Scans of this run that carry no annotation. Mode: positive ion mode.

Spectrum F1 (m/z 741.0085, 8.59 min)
# Peak m/z,Relative intensity [%]
738.005,31
737.497,90
679.466,44
621.419,35
554.375,30
525.353,36
505.339,35
496.332,33
467.312,33
447.293,65
438.290,46
409.268,58
389.254,64
380.252,32
313.202,32
233.178,55
186.127,37
175.138,100
157.127,44
117.096,100
103.043,39
99.086,32

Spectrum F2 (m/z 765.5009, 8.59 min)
# Peak m/z,Relative intensity [%]
765.500,100
753.463,5
744.851,3
695.417,3
637.385,3
579.341,4
563.379,3
447.291,6
438.293,3
389.253,5
371.252,3
347.171,3
331.217,3
313.202,5
233.176,4
186.130,6
175.139,11
157.108,5
117.096,12
115.080,7
99.084,3
87.050,3

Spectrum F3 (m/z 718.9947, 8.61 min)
# Peak m/z,Relative intensity [%]
715.981,35
715.481,47
665.415,43
607.364,45
549.329,24
505.339,31
491.284,47
447.294,46
433.239,36
389.256,44
375.196,26
233.178,59
186.128,35
175.137,78
161.085,25
157.126,48
157.107,33
117.096,100
115.080,52
108.092,38
103.044,54
99.085,27

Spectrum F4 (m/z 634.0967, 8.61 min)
# Peak m/z,Relative intensity [%]
621.414,28
583.327,20
564.371,36
563.377,36
525.289,33
506.342,24
505.335,61
447.296,100
445.281,25
390.252,19
389.255,88
371.244,22
331.213,35
313.205,39
233.176,41
175.137,49
133.091,28
117.096,93
115.081,28
108.093,21
99.087,20
87.050,22

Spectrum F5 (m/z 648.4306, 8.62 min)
# Peak m/z,Relative intensity [%]
648.428,100
646.379,5
645.758,5
645.414,6
645.078,6
613.924,5
613.426,10
612.925,19
612.415,39
563.377,6
505.340,6
447.299,9
389.256,9
331.211,7
313.206,5
233.180,7
177.114,5
175.137,16
157.128,5
133.092,6
117.097,16
99.087,5

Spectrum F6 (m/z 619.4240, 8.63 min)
# Peak m/z,Relative intensity [%]
617.473,28
597.344,50
563.386,27
539.306,28
505.332,48
481.269,24
447.296,46
429.283,29
389.255,100
331.210,27
321.243,23
319.224,44
313.204,32
233.178,24
177.117,38
175.140,42
157.110,24
133.091,38
117.096,89
99.084,30
89.066,28
87.049,40

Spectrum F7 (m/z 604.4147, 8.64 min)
# Peak m/z,Relative intensity [%]
601.047,32
563.379,51
505.335,57
495.282,41
491.305,48
462.284,53
447.297,69
437.239,64
433.269,34
389.250,100
375.236,29
371.245,60
369.351,29
339.226,40
313.207,51
177.116,37
175.138,67
144.080,30
133.092,50
117.096,94
99.086,40
87.050,35

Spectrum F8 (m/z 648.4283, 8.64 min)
# Peak m/z,Relative intensity [%]
648.427,100
646.429,5
646.080,6
645.748,6
645.415,18
645.083,16
644.742,5
613.417,11
612.920,28
612.417,29
590.722,5
563.371,5
519.314,7
505.341,6
447.300,4
403.233,6
389.258,5
313.197,5
186.128,5
175.133,4
157.129,4
99.087,7

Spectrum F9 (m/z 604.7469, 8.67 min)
# Peak m/z,Relative intensity [%]
563.377,65
554.319,27
553.327,50
549.856,29
520.326,49
505.334,72
495.282,41
491.302,33
447.296,100
437.243,63
433.765,33
433.266,41
389.254,82
371.245,39
331.212,45
313.200,61
175.136,83
133.091,54
117.098,83
115.082,29
99.086,30
89.067,39

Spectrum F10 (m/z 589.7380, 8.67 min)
# Peak m/z,Relative intensity [%]
587.556,35
567.340,39
563.380,35
556.351,34
527.836,25
505.339,38
498.319,24
451.252,27
447.295,100
440.273,28
429.286,25
393.207,35
389.253,68
371.241,34
331.211,42
313.198,28
233.176,24
177.120,25
175.135,46
133.091,76
117.096,83
99.086,41

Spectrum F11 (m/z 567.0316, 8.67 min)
# Peak m/z,Relative intensity [%]
567.030,100
565.136,6
545.368,10
505.333,18
487.326,6
447.298,14
403.239,9
389.256,9
377.180,6
331.214,13
319.140,17
313.204,13
310.314,7
282.282,9
255.161,7
233.175,8
226.958,6
175.136,8
133.089,9
117.096,31
99.086,6
87.049,14

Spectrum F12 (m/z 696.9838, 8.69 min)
# Peak m/z,Relative intensity [%]
693.975,57
693.466,66
671.459,31
670.958,53
621.386,37
563.348,32
505.296,41
447.295,58
447.260,39
389.250,43
389.218,55
331.181,29
233.177,50
186.125,39
175.137,80
157.127,58
157.111,30
133.091,32
117.096,100
117.059,30
87.048,28
81.037,29

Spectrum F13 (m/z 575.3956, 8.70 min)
# Peak m/z,Relative intensity [%]
563.376,31
523.307,40
506.340,20
505.329,60
465.275,27
447.784,19
447.291,49
425.754,21
407.223,28
389.253,100
388.217,18
349.185,40
331.217,31
313.202,46
233.180,22
177.116,19
175.135,27
157.130,21
133.089,38
117.096,89
115.079,21
89.063,33

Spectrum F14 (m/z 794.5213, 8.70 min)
# Peak m/z,Relative intensity [%]
794.522,100
792.180,2
753.461,3
695.420,5
637.381,3
579.333,3
521.299,2
505.335,4
447.297,4
405.212,3
389.254,4
313.200,2
233.178,4
215.150,2
186.129,4
175.138,6
157.127,3
157.107,4
117.096,7
115.082,2
103.044,3
99.086,2

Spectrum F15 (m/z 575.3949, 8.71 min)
# Peak m/z,Relative intensity [%]
573.367,32
563.375,32
523.305,37
505.333,36
465.261,26
448.297,23
447.289,59
418.256,28
407.233,39
390.251,26
389.250,85
371.248,29
371.223,22
363.166,23
331.216,58
313.205,33
176.140,23
175.138,39
157.107,31
117.096,100
115.079,30
102.074,26

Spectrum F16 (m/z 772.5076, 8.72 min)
# Peak m/z,Relative intensity [%]
772.508,100
767.480,4
709.434,3
651.397,3
593.351,3
535.310,4
505.335,3
477.267,3
447.296,4
419.225,2
389.257,5
233.179,5
205.110,2
186.128,4
175.137,5
157.127,5
157.109,4
117.096,9
115.081,2
103.045,4
99.085,3
87.050,2

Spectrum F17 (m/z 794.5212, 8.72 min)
# Peak m/z,Relative intensity [%]
794.521,100
753.461,4
695.416,3
637.383,4
621.423,3
579.333,2
563.377,3
505.336,3
447.294,6
405.212,3
389.253,5
313.203,3
233.178,4
186.128,5
175.137,7
157.123,4
157.109,5
117.096,11
115.081,3
103.043,3
99.086,3
87.050,3

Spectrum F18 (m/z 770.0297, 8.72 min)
# Peak m/z,Relative intensity [%]
767.475,48
709.433,33
651.397,42
593.352,32
535.308,40
505.335,29
477.269,26
447.297,41
419.229,34
389.255,46
361.188,25
233.178,52
186.127,42
175.136,100
157.126,51
157.109,27
117.096,93
115.079,39
108.092,33
103.044,35
99.085,42
87.049,26

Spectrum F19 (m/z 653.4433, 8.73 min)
# Peak m/z,Relative intensity [%]
650.414,44
609.387,27
523.312,22
505.340,29
491.320,29
449.280,26
447.297,30
435.254,22
418.252,22
391.229,22
389.254,24
313.199,23
233.181,25
177.118,23
175.136,74
157.126,43
133.092,59
117.097,100
115.079,34
99.085,43
89.066,34
87.049,26

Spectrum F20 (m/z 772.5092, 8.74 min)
# Peak m/z,Relative intensity [%]
772.509,100
767.478,4
709.431,4
651.396,3
593.354,3
563.377,3
535.311,3
505.335,4
477.274,3
447.295,4
419.229,3
389.252,5
331.215,2
313.202,2
233.178,3
186.130,2
175.137,7
157.128,3
157.109,4
117.095,9
103.045,3
99.086,3

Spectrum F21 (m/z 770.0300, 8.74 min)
# Peak m/z,Relative intensity [%]
767.479,22
767.020,21
766.519,28
709.433,21
651.391,31
593.359,27
563.380,20
535.314,26
505.330,21
447.294,34
389.252,42
291.224,21
233.179,47
186.130,32
175.138,64
157.127,35
157.109,26
117.096,100
115.080,38
103.045,27
99.085,21
87.050,22

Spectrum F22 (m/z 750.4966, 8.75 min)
# Peak m/z,Relative intensity [%]
750.495,100
748.824,3
748.493,6
748.153,8
747.822,12
747.485,9
723.452,4
665.409,3
607.366,3
505.335,2
491.287,3
447.296,4
433.244,3
389.250,3
331.210,2
313.201,3
233.179,3
215.150,2
186.129,2
175.137,5
117.096,8
99.085,3

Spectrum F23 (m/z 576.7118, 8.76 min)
# Peak m/z,Relative intensity [%]
576.710,100
574.435,10
574.377,7
574.019,6
573.442,13
564.380,6
563.362,7
505.818,6
505.331,11
448.283,6
447.298,8
407.222,6
389.223,7
349.191,8
313.201,7
177.117,5
175.137,6
133.089,5
117.098,10
115.080,5
99.083,6
87.051,20

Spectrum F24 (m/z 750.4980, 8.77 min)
# Peak m/z,Relative intensity [%]
750.494,100
748.490,5
748.154,10
747.823,15
747.487,12
723.451,5
665.408,2
607.362,4
550.325,2
549.325,3
505.335,2
491.286,2
447.293,4
433.241,4
389.255,4
375.200,2
233.180,3
186.129,3
175.138,6
157.125,3
117.095,7
103.043,2

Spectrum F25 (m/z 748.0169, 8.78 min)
# Peak m/z,Relative intensity [%]
746.187,19
745.854,31
745.519,70
745.182,100
744.847,71
723.449,9
607.367,10
549.326,14
505.335,10
447.293,10
433.243,13
389.251,12
313.199,9
233.179,11
186.129,10
175.136,21
157.107,9
117.096,38
115.080,15
103.045,11
99.085,15
87.050,9

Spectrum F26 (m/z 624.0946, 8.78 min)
# Peak m/z,Relative intensity [%]
622.028,100
621.414,19
621.071,17
620.733,9
567.339,11
535.357,10
505.335,14
491.310,9
477.305,9
447.295,19
393.209,10
389.258,15
331.213,10
313.200,12
233.176,9
175.137,15
157.128,10
133.090,30
117.097,34
115.081,12
99.085,12
89.066,13

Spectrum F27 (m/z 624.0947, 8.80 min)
# Peak m/z,Relative intensity [%]
622.033,100
621.410,18
611.366,10
563.369,15
540.006,21
505.337,24
491.317,12
447.292,23
437.243,10
433.264,10
389.253,20
371.242,10
353.204,11
331.209,13
233.177,12
175.137,28
157.129,10
133.091,19
117.095,27
115.081,16
89.066,11
87.047,12

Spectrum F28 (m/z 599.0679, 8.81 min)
# Peak m/z,Relative intensity [%]
597.399,15
597.065,22
596.729,65
596.393,91
596.060,100
595.361,11
563.377,10
506.336,9
505.335,18
479.254,10
447.295,41
425.247,9
421.207,15
389.255,29
363.166,10
313.205,20
186.128,9
175.137,20
157.120,9
133.092,14
117.096,25
87.053,9

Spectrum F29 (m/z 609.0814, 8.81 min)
# Peak m/z,Relative intensity [%]
606.393,44
606.063,28
564.394,19
563.379,25
523.287,18
505.334,31
447.290,32
419.266,22
407.185,17
393.214,22
389.252,58
349.183,22
255.162,19
233.181,22
177.116,29
175.139,46
157.126,30
133.089,49
117.097,100
115.080,24
99.087,21
89.063,23

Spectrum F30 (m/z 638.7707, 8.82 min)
# Peak m/z,Relative intensity [%]
635.912,32
621.423,43
597.345,38
564.386,26
563.377,57
539.302,43
513.318,24
505.337,49
481.266,34
447.294,68
397.234,28
389.254,67
255.160,25
233.182,30
177.119,25
175.139,43
157.127,41
133.090,48
117.096,100
115.077,27
99.088,33
89.065,30

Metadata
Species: Mus musculus
Mass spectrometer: impact
Material: feces
Infection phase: post
Latitude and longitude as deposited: 32.84 N, 117.26 W
Time: day 3 post-infection
Treatment: uninfected control
Method: LC-MS C18 positive ESI, maXis Impact
Health: healthy
Extract: 50% methanol
Repository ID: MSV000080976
